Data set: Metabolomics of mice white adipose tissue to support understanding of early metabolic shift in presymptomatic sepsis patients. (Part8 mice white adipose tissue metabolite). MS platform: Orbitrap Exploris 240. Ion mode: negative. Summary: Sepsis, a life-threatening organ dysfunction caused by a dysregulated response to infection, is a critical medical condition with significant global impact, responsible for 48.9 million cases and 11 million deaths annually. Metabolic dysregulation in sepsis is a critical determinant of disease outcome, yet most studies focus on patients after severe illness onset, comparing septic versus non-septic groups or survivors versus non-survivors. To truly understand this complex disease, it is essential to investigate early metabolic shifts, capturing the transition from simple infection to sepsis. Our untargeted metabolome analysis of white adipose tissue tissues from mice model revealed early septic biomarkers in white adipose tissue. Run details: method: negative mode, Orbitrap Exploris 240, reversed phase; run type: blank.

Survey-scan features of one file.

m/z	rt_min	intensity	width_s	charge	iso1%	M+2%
690.749	10.97	4.7e4	18	-	-	-
164.836	10.97	4.1e4	58	-	-	-
601.363	10.97	3.8e4	5	-	-	-
260.902	10.97	3.8e4	13	-	-	-
327.906	10.97	3.4e4	27	-	-	-
102.957	10.97	3.0e4	5	-	-	-
217.872	10.97	2.8e4	8	-	-	-
616.768	10.98	4.3e4	7	-	-	-
507.876	10.98	4.3e4	60	-	-	-
557.814	10.98	3.5e4	10	-	-	-
130.940	10.98	2.5e4	13	-	-	-
384.874	10.99	4.0e4	19	-	-	-
146.884	10.99	3.8e4	16	-	-	-
450.842	10.99	3.1e4	13	-	-	-
176.949	11.00	4.4e4	86	-	-	-
538.801	11.00	4.0e4	45	-	-	-
320.834	11.01	3.0e4	10	-	-	-
328.890	11.01	2.8e4	4	-	-	-
488.779	11.02	4.2e4	8	-	-	-
576.862	11.02	4.2e4	8	-	-	-
535.807	11.02	3.7e4	5	-	-	-
224.908	11.02	3.7e4	5	-	-	-
259.872	11.02	3.0e4	8	-	-	-
138.900	11.02	3.0e4	5	-	-	-
246.908	11.02	2.8e4	4	-	-	-
102.934	11.03	8.7e4	24	-	-	-
738.767	11.03	5.7e4	244	-	-	-
624.707	11.03	3.8e4	13	-	-	-
276.896	11.04	4.9e4	16	-	-	-
156.895	11.04	3.1e4	10	-	-	-
394.817	11.04	3.0e4	7	-	-	-
678.797	11.04	2.6e4	5	-	-	-
271.228	11.05	4.0e4	3	-	-	-
766.694	11.05	4.0e4	11	-	-	-
178.904	11.05	3.3e4	12	-	-	-
350.858	11.05	3.2e4	9	-	-	-
645.389	11.05	3.2e4	3	-	-	-
209.929	11.05	2.8e4	20	-	-	-
582.881	11.05	2.8e4	7	-	-	-
598.854	11.06	5.1e4	9	-	-	-
380.922	11.06	3.5e4	24	-	-	-
184.890	11.06	3.4e4	16	-	-	-
550.800	11.06	3.2e4	4	-	-	-
482.811	11.06	2.6e4	7	-	-	-
256.921	11.08	3.3e4	9	-	-	-
606.734	11.08	2.9e4	8	-	-	-
191.937	11.09	3.0e4	4	-	-	-
538.826	11.09	2.8e4	7	-	-	-
216.870	11.10	4.3e4	98	-	-	-
225.799	11.10	4.2e4	9	-	-	-
199.851	11.10	4.1e4	6	-	-	-
165.894	11.10	3.7e4	12	-	-	-
244.884	11.10	3.6e4	8	-	-	-
135.895	11.10	3.4e4	19	-	-	-
204.974	11.10	3.4e4	24	-	-	-
271.874	11.10	3.2e4	7	-	-	-
344.864	11.10	3.0e4	18	-	-	-
174.952	11.10	2.7e4	9	-	-	-
494.815	11.10	2.6e4	5	-	-	-
126.874	11.11	5.4e4	90	-	-	-
171.947	11.11	4.7e4	63	-	-	-
306.925	11.11	3.6e4	13	-	-	-
157.863	11.11	3.5e4	10	-	-	-
426.103	11.11	3.3e4	12	-	-	-
284.878	11.11	3.2e4	16	-	-	-
166.920	11.11	2.9e4	3	-	-	-
790.696	11.11	2.9e4	5	-	-	-
222.841	11.11	2.8e4	6	-	-	-
318.891	11.11	2.8e4	9	-	-	-
343.893	11.12	3.8e4	22	-	-	-
860.678	11.12	3.8e4	9	-	-	-
594.838	11.12	3.3e4	7	-	-	-
236.920	11.12	3.1e4	49	-	-	-
597.790	11.12	3.0e4	7	-	-	-
278.890	11.13	4.3e4	169	-	-	-
660.824	11.13	4.1e4	96	-	-	-
178.961	11.13	4.0e4	5	-	-	-
483.791	11.13	3.2e4	11	-	-	-
748.725	11.13	2.6e4	6	-	-	-
532.810	11.13	2.5e4	5	-	-	-
319.890	11.14	4.0e4	24	-	-	-
778.712	11.14	3.6e4	25	-	-	-
678.796	11.14	3.5e4	3	-	-	-
224.909	11.14	3.5e4	13	-	-	-
206.966	11.14	3.2e4	7	-	-	-
602.765	11.14	3.1e4	16	-	-	-
100.953	11.15	3.3e4	9	-	-	-
451.808	11.15	2.8e4	7	-	-	-
203.074	11.16	3.7e4	18	-	-	-
320.834	11.16	3.1e4	7	-	-	-
260.902	11.16	2.9e4	11	-	-	-
618.736	11.16	2.5e4	7	-	-	-
134.988	11.17	3.7e4	11	-	-	-
189.940	11.17	3.6e4	18	-	-	-
407.879	11.17	3.5e4	7	-	-	-
324.908	11.17	3.0e4	8	-	-	-
191.937	11.17	2.9e4	3	-	-	-
533.807	11.17	2.8e4	5	-	-	-
488.808	11.17	2.8e4	13	-	-	-
193.997	11.17	2.7e4	3	-	-	-
